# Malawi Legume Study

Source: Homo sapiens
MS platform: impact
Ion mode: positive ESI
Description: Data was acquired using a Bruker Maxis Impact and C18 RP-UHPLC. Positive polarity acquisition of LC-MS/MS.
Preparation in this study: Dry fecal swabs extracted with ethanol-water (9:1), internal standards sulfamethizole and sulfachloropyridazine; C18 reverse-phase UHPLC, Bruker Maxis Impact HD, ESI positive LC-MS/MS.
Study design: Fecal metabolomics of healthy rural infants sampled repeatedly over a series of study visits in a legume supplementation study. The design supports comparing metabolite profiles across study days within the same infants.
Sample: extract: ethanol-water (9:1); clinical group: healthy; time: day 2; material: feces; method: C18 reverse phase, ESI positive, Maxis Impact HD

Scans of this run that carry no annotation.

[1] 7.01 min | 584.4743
1. 584.474 100
2. 580.924 38
3. 502.978 44
4. 393.224 39
5. 371.373 42
6. 371.219 47
7. 337.103 46
8. 316.949 30
9. 302.204 74
10. 270.054 34
11. 255.116 46
12. 254.137 29
13. 240.124 30
14. 233.174 50
15. 231.971 55
16. 226.946 42
17. 201.118 38
18. 186.122 36
19. 165.054 33
20. 133.086 57
21. 117.096 30
22. 89.061 34

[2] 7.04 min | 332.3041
1. 330.242 3
2. 314.280 3
3. 313.996 2
4. 313.269 28
5. 257.248 3
6. 245.107 2
7. 240.241 8
8. 239.238 24
9. 155.071 3
10. 151.096 2
11. 150.060 8
12. 149.059 100
13. 123.119 3
14. 120.986 2
15. 114.860 3
16. 111.110 4
17. 109.101 6
18. 105.034 10
19. 99.114 2
20. 95.084 7
21. 85.100 4
22. 83.086 4

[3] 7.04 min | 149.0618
1. 149.058 100
2. 105.034 12
3. 103.053 3

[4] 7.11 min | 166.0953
1. 166.097 100
2. 155.972 6
3. 148.089 15
4. 125.070 5
5. 124.087 78
6. 85.037 7
7. 84.046 5

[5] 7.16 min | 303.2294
1. 303.232 100
2. 301.171 5
3. 257.136 6
4. 245.137 6
5. 244.120 5
6. 243.142 5
7. 224.103 7
8. 213.233 7
9. 203.172 4
10. 186.115 5
11. 143.115 6
12. 111.081 8
13. 107.066 4
14. 105.067 7
15. 95.086 7

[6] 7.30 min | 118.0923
1. 99.968 51
2. 76.930 100

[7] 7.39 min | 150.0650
1. 150.063 100
2. 135.058 18
3. 109.075 23
4. 106.037 58
5. 105.034 38
6. 80.946 22

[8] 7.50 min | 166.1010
1. 150.060 8
2. 148.088 12
3. 125.075 16
4. 124.087 100
5. 123.077 4
6. 107.056 4
7. 83.063 4

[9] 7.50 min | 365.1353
1. 365.137 100
2. 363.289 2
3. 363.174 1
4. 362.392 1
5. 361.054 1
6. 346.202 1
7. 332.215 1
8. 330.835 1
9. 323.749 1
10. 316.296 1
11. 303.069 1
12. 298.030 1
13. 294.225 1
14. 265.145 1
15. 243.097 1
16. 226.953 1
17. 208.056 1
18. 117.092 1
19. 107.967 1
20. 90.977 1

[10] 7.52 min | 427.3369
1. 427.340 100
2. 425.315 7
3. 425.252 11
4. 401.654 7
5. 392.334 7
6. 383.176 10
7. 367.283 7
8. 365.130 12
9. 339.945 8
10. 324.271 7
11. 313.167 10
12. 307.087 7
13. 294.953 7
14. 226.950 11
15. 203.101 7
16. 173.095 8
17. 166.084 12
18. 165.091 9
19. 140.908 9
20. 123.111 8
21. 121.102 8
22. 120.080 14

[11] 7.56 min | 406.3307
1. 406.325 100
2. 404.282 10
3. 390.101 5
4. 365.151 4
5. 361.336 10
6. 360.324 22
7. 357.237 7
8. 339.221 4
9. 338.104 4
10. 337.109 7
11. 308.299 5
12. 291.073 5
13. 250.175 7
14. 244.836 5
15. 203.062 6
16. 179.061 4
17. 166.077 7
18. 164.005 5
19. 155.003 6
20. 147.118 6
21. 118.083 5
22. 81.019 5

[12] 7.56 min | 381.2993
1. 381.301 100
2. 379.318 9
3. 379.164 10
4. 359.198 13
5. 357.195 12
6. 339.222 11
7. 338.346 18
8. 297.155 8
9. 237.111 10
10. 235.095 7
11. 218.040 7
12. 205.014 11
13. 198.998 10
14. 191.001 10
15. 189.003 9
16. 187.004 14
17. 185.011 13
18. 167.012 11
19. 143.033 8
20. 140.983 8
21. 128.962 8
22. 127.152 7

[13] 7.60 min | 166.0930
1. 150.066 5
2. 149.073 6
3. 148.088 11
4. 125.078 12
5. 124.087 100
6. 120.081 5
7. 109.077 4
8. 107.058 6
9. 84.044 8
10. 83.063 11

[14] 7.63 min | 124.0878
1. 124.087 100
2. 108.082 1
3. 107.060 1
4. 83.063 2

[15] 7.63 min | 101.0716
1. 101.071 100
2. 98.005 5

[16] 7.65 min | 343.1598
1. 341.250 5
2. 341.154 5
3. 325.142 9
4. 316.163 8
5. 301.169 6
6. 296.299 5
7. 289.169 7
8. 276.999 11
9. 209.079 14
10. 197.081 7
11. 170.025 9
12. 165.079 6
13. 164.079 19
14. 163.107 8
15. 163.076 100
16. 128.974 6
17. 128.144 6
18. 111.104 7
19. 105.034 41
20. 105.012 7

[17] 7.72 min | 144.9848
1. 131.966 3
2. 128.067 5
3. 123.964 9
4. 122.968 4
5. 121.968 100
6. 121.944 4
7. 117.952 6
8. 104.046 15
9. 87.020 7
10. 85.037 5

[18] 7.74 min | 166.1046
1. 151.072 3
2. 150.066 3
3. 149.083 4
4. 148.086 16
5. 125.086 5
6. 125.067 7
7. 124.086 100
8. 122.077 4
9. 121.971 3
10. 108.002 4
11. 107.063 3
12. 85.041 4
13. 83.062 5

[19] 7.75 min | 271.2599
1. 251.238 49
2. 239.989 76
3. 231.126 67
4. 230.140 100
5. 221.034 55
6. 207.117 55
7. 196.112 39
8. 176.078 49
9. 173.085 47
10. 169.081 65
11. 159.079 57
12. 149.072 51
13. 146.081 41
14. 139.104 49
15. 115.060 51

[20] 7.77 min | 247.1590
1. 206.138 7
2. 204.085 3
3. 189.115 4
4. 159.013 5
5. 149.087 7
6. 148.086 17
7. 135.090 4
8. 124.087 100

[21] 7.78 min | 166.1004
1. 166.097 100
2. 151.116 2
3. 148.088 4
4. 138.112 3
5. 126.074 2
6. 125.075 9
7. 124.108 7
8. 124.086 62
9. 107.050 3
10. 85.058 3
11. 83.059 6
12. 81.043 5

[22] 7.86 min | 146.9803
1. 146.980 28
2. 133.956 4
3. 130.027 12
4. 123.965 100
5. 121.971 7
6. 87.020 6

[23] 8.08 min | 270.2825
1. 270.281 100
2. 254.244 10
3. 233.089 5
4. 230.144 28
5. 230.110 4
6. 225.136 6
7. 218.099 6
8. 216.121 6
9. 212.093 4
10. 200.108 7
11. 199.179 6
12. 184.889 5
13. 180.033 4
14. 175.095 5
15. 148.083 5
16. 132.988 5
17. 130.120 5
18. 125.097 6
19. 83.062 6
20. 81.072 8

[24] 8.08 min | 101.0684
1. 101.071 100
2. 83.087 28

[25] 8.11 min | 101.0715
1. 101.071 100
2. 83.086 13

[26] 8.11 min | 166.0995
1. 166.098 100
2. 151.145 2
3. 149.080 4
4. 125.094 2
5. 125.066 4
6. 124.088 82
7. 109.079 3
8. 107.063 5
9. 84.044 2
10. 83.064 2

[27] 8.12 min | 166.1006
1. 166.099 100
2. 156.085 6
3. 153.017 3
4. 151.088 4
5. 151.015 5
6. 150.028 3
7. 149.077 9
8. 148.087 17
9. 126.090 3
10. 125.092 4
11. 124.088 95
12. 97.079 2
13. 84.043 3
14. 83.060 3
15. 80.947 5

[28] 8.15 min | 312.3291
1. 312.326 100
2. 273.152 8
3. 272.174 7
4. 271.276 7
5. 270.281 26
6. 224.035 11
7. 222.901 6
8. 221.129 5
9. 216.125 9
10. 199.151 10
11. 177.132 12
12. 169.033 13
13. 149.062 82
14. 135.002 18
15. 105.034 16

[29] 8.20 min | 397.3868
1. 397.384 100
2. 395.218 10
3. 378.332 9
4. 353.173 9
5. 337.105 20
6. 327.146 10
7. 311.193 9
8. 299.094 12
9. 256.999 9
10. 207.108 13
11. 204.188 11
12. 200.989 11
13. 184.140 11
14. 165.160 9
15. 161.136 19
16. 155.983 8
17. 147.114 11
18. 145.103 12
19. 141.986 8
20. 134.110 15
21. 109.101 11
22. 95.086 9

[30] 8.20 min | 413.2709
1. 413.270 100
2. 411.180 5
3. 396.021 6
4. 369.813 4
5. 301.138 6
6. 288.190 8
7. 283.032 5
8. 282.034 6
9. 232.999 5
10. 225.104 5
11. 218.913 4
12. 197.117 6
13. 193.077 4
14. 133.100 5
15. 115.077 5
16. 109.102 8
17. 101.063 7
18. 90.978 6
19. 89.060 5
